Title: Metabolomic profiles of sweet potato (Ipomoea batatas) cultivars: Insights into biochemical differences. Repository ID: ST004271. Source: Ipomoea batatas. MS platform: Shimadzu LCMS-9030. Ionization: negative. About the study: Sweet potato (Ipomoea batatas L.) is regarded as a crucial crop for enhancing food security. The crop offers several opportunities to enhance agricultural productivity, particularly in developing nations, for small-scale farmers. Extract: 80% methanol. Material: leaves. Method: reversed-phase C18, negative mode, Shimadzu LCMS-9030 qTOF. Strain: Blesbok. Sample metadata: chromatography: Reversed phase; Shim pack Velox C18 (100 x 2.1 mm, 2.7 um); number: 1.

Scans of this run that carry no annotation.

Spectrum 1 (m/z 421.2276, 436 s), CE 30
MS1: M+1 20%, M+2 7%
{"mass_to_charge": [291.089], "int": [100]}

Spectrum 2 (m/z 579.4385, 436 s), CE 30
{"mass_to_charge": [122.976, 125.024, 148.992, 152.987, 164.986, 182.997, 206.998, 225.007, 243.018, 279.233, 299.044, 579.446], "int": [6, 7, 7, 12, 19, 5, 8, 100, 8, 12, 21, 20]}

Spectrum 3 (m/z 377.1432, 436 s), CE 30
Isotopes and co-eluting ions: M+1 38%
{"mass_to_charge": [100.934, 116.928], "int": [11, 100]}

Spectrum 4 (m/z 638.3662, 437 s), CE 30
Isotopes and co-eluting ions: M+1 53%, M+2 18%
{"mass_to_charge": [277.216, 342.129, 343.139, 360.140, 361.148, 638.366], "int": [9, 11, 13, 100, 14, 33]}

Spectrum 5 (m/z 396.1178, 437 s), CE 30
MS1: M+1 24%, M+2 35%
{"mass_to_charge": [103.913, 118.899, 119.907, 135.902, 360.140], "int": [19, 100, 25, 46, 23]}

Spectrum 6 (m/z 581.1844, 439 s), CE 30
{"mass_to_charge": [116.928, 150.979, 152.995, 164.904, 164.986, 166.984, 171.008, 172.954, 178.883, 190.924, 205.907, 206.917, 220.930, 225.008, 226.010, 227.005, 232.929, 234.911, 235.919, 236.927, 252.921, 262.943, 270.932, 277.218, 278.939, 292.952, 294.970, 301.043, 309.954, 310.965, 353.143, 445.238, 473.138, 490.147, 545.161, 581.186], "int": [9, 10, 24, 23, 13, 7, 27, 24, 24, 8, 19, 25, 16, 19, 21, 46, 9, 11, 27, 75, 9, 12, 9, 100, 29, 14, 10, 18, 18, 20, 7, 12, 22, 22, 10, 68]}

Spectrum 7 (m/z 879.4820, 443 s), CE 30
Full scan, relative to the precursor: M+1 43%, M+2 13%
{"mass_to_charge": [152.995, 277.217, 433.237, 445.236], "int": [37, 14, 100, 18]}

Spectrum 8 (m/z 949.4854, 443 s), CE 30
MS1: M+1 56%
{"mass_to_charge": [245.044, 253.218, 445.238, 481.258, 949.485], "int": [15, 18, 7, 100, 23]}

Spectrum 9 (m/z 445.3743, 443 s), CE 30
{"mass_to_charge": [277.218], "int": [100]}

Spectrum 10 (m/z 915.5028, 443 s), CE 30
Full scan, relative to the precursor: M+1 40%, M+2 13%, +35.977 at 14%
{"mass_to_charge": [245.043, 253.218, 481.258], "int": [16, 10, 100]}

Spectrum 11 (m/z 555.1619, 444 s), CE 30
{"mass_to_charge": [125.024, 134.976, 148.991, 152.986, 164.986, 182.997, 206.997, 225.007, 243.019, 255.233, 299.044, 555.155], "int": [8, 5, 7, 13, 26, 5, 13, 100, 11, 16, 23, 14]}

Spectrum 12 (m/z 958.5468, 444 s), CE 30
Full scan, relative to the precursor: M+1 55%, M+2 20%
{"mass_to_charge": [245.044, 476.279, 481.258], "int": [6, 100, 36]}

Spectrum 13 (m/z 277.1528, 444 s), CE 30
{"mass_to_charge": [143.284], "int": [100]}

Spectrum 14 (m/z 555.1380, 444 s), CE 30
{"mass_to_charge": [125.024, 148.991, 152.986, 164.986, 182.997, 206.997, 225.008, 243.018, 255.233, 299.045, 555.145], "int": [8, 7, 12, 24, 5, 11, 100, 10, 12, 21, 7]}

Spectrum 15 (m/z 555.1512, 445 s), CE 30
{"mass_to_charge": [125.024, 148.991, 152.986, 164.986, 182.997, 206.997, 225.007, 243.018, 255.233, 299.044], "int": [6, 8, 13, 27, 5, 12, 100, 10, 15, 21]}

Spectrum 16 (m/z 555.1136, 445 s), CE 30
{"mass_to_charge": [122.975, 125.024, 148.991, 152.986, 164.986, 182.997, 206.997, 225.007, 243.018, 255.233, 299.045], "int": [4, 5, 8, 11, 25, 4, 11, 100, 11, 13, 23]}

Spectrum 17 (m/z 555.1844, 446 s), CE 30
{"mass_to_charge": [122.976, 125.024, 148.991, 152.986, 164.986, 182.997, 206.997, 225.007, 243.018, 255.233, 299.045], "int": [4, 6, 8, 12, 26, 5, 11, 100, 10, 15, 23]}

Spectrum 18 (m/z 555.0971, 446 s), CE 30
{"mass_to_charge": [122.975, 125.024, 148.991, 152.986, 164.986, 182.997, 206.997, 225.007, 243.018, 255.233, 299.044], "int": [4, 8, 7, 12, 22, 5, 10, 100, 9, 13, 22]}

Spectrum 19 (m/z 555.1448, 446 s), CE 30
{"mass_to_charge": [125.024, 148.991, 152.986, 164.986, 182.997, 206.997, 225.008, 243.018, 255.234, 299.044], "int": [6, 8, 11, 24, 5, 11, 100, 10, 14, 21]}

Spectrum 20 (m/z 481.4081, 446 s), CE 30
{"mass_to_charge": [152.996, 171.006, 245.043, 253.217], "int": [61, 15, 100, 18]}

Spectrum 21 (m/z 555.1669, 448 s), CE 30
{"mass_to_charge": [125.024, 148.991, 152.986, 164.986, 182.996, 206.997, 225.007, 243.018, 255.233, 299.045, 555.170], "int": [8, 9, 12, 26, 6, 12, 100, 10, 13, 22, 10]}

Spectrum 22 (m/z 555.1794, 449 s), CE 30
{"mass_to_charge": [122.975, 125.024, 148.991, 152.986, 164.986, 182.997, 206.997, 225.008, 243.018, 255.233, 299.044], "int": [5, 7, 8, 13, 25, 5, 11, 100, 10, 13, 22]}

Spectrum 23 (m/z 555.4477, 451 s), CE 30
{"mass_to_charge": [122.976, 125.024, 134.975, 148.991, 152.986, 164.986, 206.997, 225.008, 243.018, 255.233, 299.044, 555.455], "int": [4, 8, 4, 8, 13, 25, 11, 100, 10, 17, 23, 15]}

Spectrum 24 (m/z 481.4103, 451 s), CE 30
{"mass_to_charge": [152.995, 171.006, 227.033, 245.043, 253.217], "int": [88, 15, 6, 100, 23]}

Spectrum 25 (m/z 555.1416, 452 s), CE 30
{"mass_to_charge": [125.024, 148.991, 152.986, 164.986, 206.997, 225.008, 243.018, 255.233, 299.044], "int": [7, 8, 12, 25, 11, 100, 9, 13, 23]}

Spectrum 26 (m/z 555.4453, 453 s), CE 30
{"mass_to_charge": [125.024, 134.975, 148.991, 152.986, 164.986, 182.997, 206.997, 225.008, 243.018, 255.233, 299.045, 555.451], "int": [7, 4, 9, 15, 27, 4, 11, 100, 6, 14, 23, 14]}

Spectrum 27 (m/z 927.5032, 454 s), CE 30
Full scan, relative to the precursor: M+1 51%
{"mass_to_charge": [245.044, 253.216, 481.258], "int": [5, 5, 100]}

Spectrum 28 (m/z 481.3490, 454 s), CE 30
{"mass_to_charge": [152.996, 171.006, 227.033, 245.043, 253.218], "int": [100, 14, 9, 92, 26]}

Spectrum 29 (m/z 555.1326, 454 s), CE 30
{"mass_to_charge": [125.024, 134.975, 148.991, 152.986, 164.986, 206.997, 225.007, 225.099, 243.019, 255.233, 299.045], "int": [8, 4, 9, 10, 28, 10, 100, 5, 4, 11, 23]}

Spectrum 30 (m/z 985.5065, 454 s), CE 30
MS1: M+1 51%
{"mass_to_charge": [245.044, 253.217, 481.258, 985.506], "int": [6, 4, 100, 42]}

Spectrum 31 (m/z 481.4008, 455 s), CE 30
{"mass_to_charge": [152.996, 171.006, 227.033, 245.043, 253.217], "int": [100, 16, 8, 92, 25]}

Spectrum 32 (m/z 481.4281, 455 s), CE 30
{"mass_to_charge": [152.995, 171.006, 227.032, 245.043, 253.217], "int": [100, 15, 8, 85, 24]}

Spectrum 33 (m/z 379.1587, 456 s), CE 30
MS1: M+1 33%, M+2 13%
{"mass_to_charge": [100.933, 116.929], "int": [23, 100]}

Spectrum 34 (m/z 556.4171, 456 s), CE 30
{"mass_to_charge": [125.024, 148.991, 152.986, 164.986, 165.989, 206.997, 208.000, 225.007, 226.011, 255.232, 256.236, 299.045, 300.048], "int": [9, 12, 12, 36, 9, 9, 8, 100, 37, 6, 13, 21, 18]}

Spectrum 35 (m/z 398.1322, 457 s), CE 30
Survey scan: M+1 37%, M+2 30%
{"mass_to_charge": [118.899, 119.908, 135.902], "int": [100, 56, 54]}

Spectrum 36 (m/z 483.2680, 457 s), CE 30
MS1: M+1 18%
{"mass_to_charge": [152.995, 154.999, 245.043, 246.047, 247.047, 255.233], "int": [19, 7, 8, 5, 8, 100]}

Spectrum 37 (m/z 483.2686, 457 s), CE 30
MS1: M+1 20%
{"mass_to_charge": [152.995, 245.044, 247.048, 255.233], "int": [18, 6, 7, 100]}

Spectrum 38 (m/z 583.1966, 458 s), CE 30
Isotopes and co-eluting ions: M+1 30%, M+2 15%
{"mass_to_charge": [100.932, 116.928, 150.981, 152.996, 154.944, 162.889, 163.897, 164.905, 171.008, 172.955, 178.883, 179.892, 188.903, 205.908, 206.915, 220.932, 222.937, 224.870, 235.918, 236.926, 237.925, 252.921, 255.235, 270.929, 278.938, 300.965, 309.956, 403.130, 475.158, 481.263, 492.157, 517.162, 535.178, 547.161, 547.180, 583.200], "int": [16, 19, 26, 52, 19, 13, 15, 15, 13, 27, 19, 11, 13, 23, 44, 7, 9, 7, 36, 100, 10, 16, 22, 9, 14, 12, 11, 9, 51, 8, 37, 14, 16, 8, 15, 98]}

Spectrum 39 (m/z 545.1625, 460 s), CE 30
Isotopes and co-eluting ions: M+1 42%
{"mass_to_charge": [151.016, 154.943, 163.897, 164.905, 167.011, 177.914, 178.883, 178.920, 179.889, 193.908, 194.915, 206.917, 219.923, 236.926, 249.935, 250.941, 251.948, 266.937, 274.976, 345.242, 497.146, 509.139, 527.155, 545.162], "int": [6, 8, 11, 100, 17, 14, 9, 11, 5, 52, 40, 13, 9, 6, 16, 13, 9, 7, 6, 8, 8, 12, 13, 15]}

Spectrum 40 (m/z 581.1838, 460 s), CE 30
{"mass_to_charge": [100.933, 125.024, 148.992, 152.987, 163.897, 164.905, 164.986, 171.006, 172.954, 182.998, 205.908, 206.915, 206.997, 220.931, 225.007, 235.918, 236.926, 243.018, 278.937, 281.249, 299.044, 310.963, 473.143, 490.142, 545.163, 581.188], "int": [5, 4, 6, 16, 5, 5, 22, 6, 4, 4, 6, 9, 10, 4, 100, 8, 24, 8, 4, 16, 18, 6, 5, 6, 6, 28]}
